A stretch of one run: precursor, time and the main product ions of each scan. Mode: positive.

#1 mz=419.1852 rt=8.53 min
mz         height
---------------------
91.961     5
137.109    5
164.934    5
217.043    4
229.045    5
271.277    4
285.114    7
362.752    4
365.964    6
419.180    100

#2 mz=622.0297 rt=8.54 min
mz         height
---------------------
205.064    10
246.919    8
287.958    8
477.982    9
539.238    9
552.508    9
573.372    9
619.239    10
619.358    18
622.029    100

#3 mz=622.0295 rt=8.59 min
mz         height
---------------------
80.947     11
230.986    13
289.940    16
352.282    20
386.824    11
442.761    11
453.376    11
575.983    13
619.368    19
622.028    100

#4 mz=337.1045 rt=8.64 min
mz         height
---------------------
80.945     9
126.946    8
209.941    8
210.906    10
235.171    9
258.965    9
319.294    17
335.145    13
335.220    12
337.103    100

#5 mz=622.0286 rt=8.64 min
mz         height
---------------------
245.931    12
292.946    16
306.893    11
392.004    12
393.973    16
411.965    11
425.901    10
587.842    11
619.293    10
622.025    100

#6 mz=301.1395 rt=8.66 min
mz         height
---------------------
107.069    9
204.011    9
219.089    10
229.953    11
231.071    11
240.088    11
266.939    14
283.241    11
298.993    13
301.138    100

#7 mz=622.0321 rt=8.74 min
mz         height
---------------------
83.021     73
198.149    62
232.922    58
331.959    87
347.980    67
531.237    62
536.808    58
580.136    80
619.343    71
620.381    100

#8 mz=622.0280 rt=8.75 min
mz         height
---------------------
98.009     10
226.954    12
246.932    12
288.909    10
331.009    11
356.938    13
457.099    11
477.977    10
516.807    18
622.026    100

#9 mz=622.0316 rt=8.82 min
mz         height
---------------------
269.886    9
269.935    11
279.043    6
296.866    6
329.971    6
351.973    7
393.971    6
475.998    11
540.961    8
622.031    100

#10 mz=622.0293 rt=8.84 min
mz         height
---------------------
142.009    10
204.977    8
285.949    10
301.138    8
519.671    8
535.200    8
561.201    10
604.105    8
619.362    13
622.031    100

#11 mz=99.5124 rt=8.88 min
mz         height
---------------------
87.003     56
88.002     51
88.025     64
97.011     100
98.012     85

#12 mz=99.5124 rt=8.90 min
mz         height
---------------------
79.020     55
87.005     97
88.005     100
96.011     96
97.008     100

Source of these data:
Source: Mus musculus
Acquired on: Bruker impact HD (Q-TOF)
Sample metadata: time: embryonic day 17.5; material: urine
Title: Maternal and fetal metabolites during MIA (mouse) Streptomycin/control E17.5
